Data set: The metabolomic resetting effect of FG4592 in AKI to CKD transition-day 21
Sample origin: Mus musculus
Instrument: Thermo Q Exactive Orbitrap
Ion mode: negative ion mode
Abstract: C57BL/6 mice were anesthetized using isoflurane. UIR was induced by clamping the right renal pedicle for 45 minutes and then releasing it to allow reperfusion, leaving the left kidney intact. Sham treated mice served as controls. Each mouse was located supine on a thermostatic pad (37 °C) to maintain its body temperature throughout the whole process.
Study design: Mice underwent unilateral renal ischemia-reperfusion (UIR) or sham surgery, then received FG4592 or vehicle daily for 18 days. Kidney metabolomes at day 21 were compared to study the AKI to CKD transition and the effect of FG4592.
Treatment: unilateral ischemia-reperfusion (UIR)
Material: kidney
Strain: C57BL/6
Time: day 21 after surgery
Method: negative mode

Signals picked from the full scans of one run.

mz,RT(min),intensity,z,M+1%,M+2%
272.023,6.84,5.0e4,-,-,-
317.896,6.84,3.9e4,-,-,-
415.162,6.85,2.9e5,1,29,-
331.003,6.85,4.6e4,-,-,-
270.171,6.87,4.9e4,-,-,-
134.046,6.88,4.4e5,-,-,-
218.996,6.88,1.5e5,-,-,-
274.166,6.88,6.8e4,-,-,-
225.076,6.88,3.8e4,-,-,-
231.934,6.88,3.6e4,-,-,-
233.931,6.88,3.6e4,-,-,-
156.102,6.88,7.2e4,-,-,-
317.124,6.88,5.7e4,-,-,-
202.017,6.89,4.5e5,1,8,4
203.001,6.89,2.8e5,1,9,-
214.108,6.90,2.2e5,1,10,-
260.024,6.90,1.5e5,-,-,-
462.177,6.90,4.6e4,-,-,-
175.097,6.90,4.2e4,-,-,-
220.083,6.90,3.5e4,-,-,-
216.124,6.91,6.1e4,-,-,-
230.997,6.92,2.1e5,1,10,-
240.124,6.92,1.6e5,1,13,-
268.029,6.92,1.6e5,-,-,-
116.070,6.93,6.0e5,-,-,-
116.927,6.93,4.9e5,-,-,-
200.092,6.93,1.3e5,1,10,-
134.893,6.94,6.5e5,-,-,-
190.928,6.94,3.8e4,-,-,-
342.083,6.95,4.9e4,-,-,-
162.022,6.95,4.5e4,-,-,-
375.120,6.95,4.4e4,-,-,-
279.081,6.96,4.0e4,-,-,-
318.146,6.96,3.8e4,-,-,-
313.087,6.98,4.8e4,-,-,-
261.134,6.98,4.6e4,-,-,-
243.044,7.00,3.5e5,1,12,-
239.997,7.00,4.6e4,-,-,-
333.029,7.00,3.8e5,1,13,-
197.030,7.00,7.7e4,-,-,-
365.942,7.00,5.9e4,-,-,-
363.167,7.00,5.4e4,-,-,-
367.939,7.00,5.0e4,-,-,-
189.066,7.00,3.9e4,-,-,-
515.956,7.01,1.7e5,1,15,98
226.027,7.01,9.1e4,-,-,-
519.950,7.01,5.3e4,-,-,-
242.140,7.03,4.3e5,1,16,-
267.045,7.03,3.1e5,1,14,-
296.980,7.03,9.5e4,-,-,-
210.994,7.03,8.0e4,-,-,-
269.961,7.03,4.1e4,-,-,-
132.044,7.03,3.4e4,-,-,-
446.994,7.04,2.2e5,1,20,-
416.193,7.04,1.9e5,1,22,-
146.023,7.04,1.4e5,-,-,-
279.990,7.04,7.9e4,-,-,-
488.114,7.04,7.4e4,-,-,-
213.000,7.04,6.7e4,-,-,-
170.832,7.04,5.1e4,-,-,-
153.867,7.04,4.5e4,-,-,-
359.172,7.04,4.0e4,-,-,-
243.036,7.04,3.6e4,-,-,-
789.349,7.04,3.6e4,2,122,-
308.078,7.04,3.6e4,-,-,-
168.835,7.04,3.5e4,-,-,-
134.893,7.06,7.7e5,-,-,-
484.890,7.06,6.4e5,1,26,74
274.923,7.06,5.5e5,1,8,43
272.926,7.06,4.5e5,-,-,-
482.892,7.06,3.4e5,1,51,-
275.104,7.06,2.6e5,1,17,-
119.033,7.06,2.1e5,-,-,-
488.883,7.06,2.0e5,-,-,-
236.949,7.06,1.6e5,-,-,-
238.946,7.06,1.5e5,-,-,-
228.124,7.06,1.4e5,-,-,-
299.945,7.06,1.1e5,-,-,-
301.942,7.06,9.7e4,-,-,-
319.872,7.06,9.3e4,-,-,-
321.869,7.06,8.3e4,-,-,-
481.896,7.06,7.1e4,-,-,-
278.917,7.06,7.0e4,-,-,-
282.955,7.06,5.7e4,-,-,-
284.952,7.06,5.4e4,-,-,-
240.943,7.06,5.3e4,-,-,-
365.859,7.06,4.8e4,-,-,-
243.171,7.06,4.5e4,-,-,-
456.073,7.06,4.4e4,-,-,-
362.872,7.06,3.5e4,-,-,-
134.046,7.08,4.6e5,-,-,-
490.133,7.08,1.2e5,-,-,-
342.920,7.08,5.4e4,-,-,-
340.923,7.08,4.5e4,-,-,-
294.110,7.08,4.0e4,-,-,-
418.901,7.08,3.5e4,-,-,-
243.044,7.09,2.1e5,-,-,-
313.100,7.11,4.6e5,1,11,35
340.119,7.11,3.6e5,1,14,-
277.123,7.11,2.9e5,1,18,-
